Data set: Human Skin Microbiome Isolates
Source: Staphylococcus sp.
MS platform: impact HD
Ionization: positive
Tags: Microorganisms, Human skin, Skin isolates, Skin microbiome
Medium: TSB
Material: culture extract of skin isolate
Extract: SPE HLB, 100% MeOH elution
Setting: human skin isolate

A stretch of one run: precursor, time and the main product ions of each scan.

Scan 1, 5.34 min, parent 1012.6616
M/Z	Int.
86.0703	68
198.1682	51
199.1646	84
213.1429	63
227.1615	188
229.1076	118
245.1725	85
326.2368	81
328.2025	703
329.2031	99
360.2120	72
441.2895	1000
442.2936	238
459.2757	99
526.3736	59
536.3665	75
554.3779	627
555.3786	226
556.3877	63
572.3628	91
635.4440	51
653.4513	320
654.4509	126
667.4390	74
685.4514	715
686.4524	252
687.4655	50
750.4690	48

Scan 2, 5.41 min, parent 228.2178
M/Z	Int.
88.0480	133
102.0667	185
109.0778	55
228.2182	1000

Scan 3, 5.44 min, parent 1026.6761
M/Z	Int.
86.0690	88
199.1644	91
227.1607	237
229.1050	77
245.1720	78
314.2252	52
326.2357	97
328.1769	193
342.2194	697
343.2224	120
360.2046	76
437.2974	55
441.2662	531
442.2701	112
455.3074	1000
456.3116	272
459.2783	127
550.3845	67
554.3550	102
568.3938	767
569.3981	228
572.3636	117
667.4631	433
668.4674	193
669.4720	56
685.4500	683
686.4528	252
687.4567	58

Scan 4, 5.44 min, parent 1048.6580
M/Z	Int.
227.1618	7
342.2149	7
441.2679	8
463.2403	7
568.3959	7
594.3486	7
667.4717	7
668.4611	6
685.4560	8
686.4488	5
707.4354	43
708.4385	16
804.4734	36
805.4703	13
806.4780	7
878.4877	6
935.5721	24
936.5712	7
1046.6427	7
1048.6573	1000

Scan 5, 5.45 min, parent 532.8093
M/Z	Int.
83.0574	85
86.0693	188
222.1174	110
263.1287	129
362.1940	375
365.7152	387
366.2178	167
374.7230	791
375.2238	250
375.7237	82
391.1818	100
401.7125	114
402.2141	72
410.7207	474
411.2176	419
411.7168	85
419.7238	251
420.2211	172
448.2207	84
467.2570	113
467.7525	93
476.2655	1000
476.7669	540
477.2642	119
479.2014	74
510.2588	87
523.8149	71
532.8075	957

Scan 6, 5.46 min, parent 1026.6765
M/Z	Int.
86.0704	77
199.1640	68
227.1608	236
229.1032	63
245.1706	69
314.2217	60
324.2081	55
326.2335	122
328.1764	113
342.2185	738
343.2210	116
360.2045	57
441.2667	459
442.2689	124
455.3075	1000
456.3093	279
459.2792	113
550.3825	53
554.3510	82
568.3946	765
569.3968	249
570.3981	71
572.3631	110
667.4621	411
668.4656	166
685.4502	679
686.4528	271
687.4556	52

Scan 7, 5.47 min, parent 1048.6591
M/Z	Int.
227.1602	13
342.2209	9
455.3039	6
568.3992	5
594.3445	7
668.4615	7
685.4516	11
687.4553	6
707.4373	45
708.4280	17
709.4666	7
804.4775	43
805.4896	12
806.4837	9
878.4749	9
935.5739	19
936.5702	8
1046.6403	6
1048.6573	1000

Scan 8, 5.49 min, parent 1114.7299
M/Z	Int.
86.0692	95
199.1643	80
227.1602	227
326.2353	83
328.1771	148
356.2358	661
357.2351	129
416.2336	100
434.2440	80
441.2658	573
442.2676	155
469.3229	1000
470.3260	246
515.3024	76
533.3151	130
554.3515	86
564.4020	76
582.4108	776
583.4143	254
646.4030	97
681.4798	418
682.4847	164
741.4763	83
759.4884	666
760.4917	292
761.4984	78
1096.7188	72
1097.7247	70

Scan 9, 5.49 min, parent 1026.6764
M/Z	Int.
199.1643	71
201.1070	57
227.1604	288
245.1732	73
326.2355	62
328.1772	186
342.2192	641
343.2193	120
360.2014	67
437.3039	53
441.2659	443
442.2686	133
455.3074	1000
456.3112	191
457.3162	52
459.2753	119
526.3510	46
540.3959	54
554.3519	113
568.3931	774
569.3983	246
570.3995	58
572.3644	132
667.4659	338
668.4690	143
685.4525	637
686.4524	293
896.5817	49

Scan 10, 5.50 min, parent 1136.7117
M/Z	Int.
781.4754	27
782.4656	13
818.4927	35
819.4899	16
1136.7104	1000

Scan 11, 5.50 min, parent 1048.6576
M/Z	Int.
707.4388	53
804.4635	23
1048.6595	1000

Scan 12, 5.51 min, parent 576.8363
M/Z	Int.
230.0526	82
326.1996	67
342.6807	48
381.7302	130
382.2368	63
399.2155	367
399.7094	151
400.2174	81
417.7206	161
418.2210	86
500.2369	53
567.8269	81
568.3340	88
575.2948	67
576.8343	1000
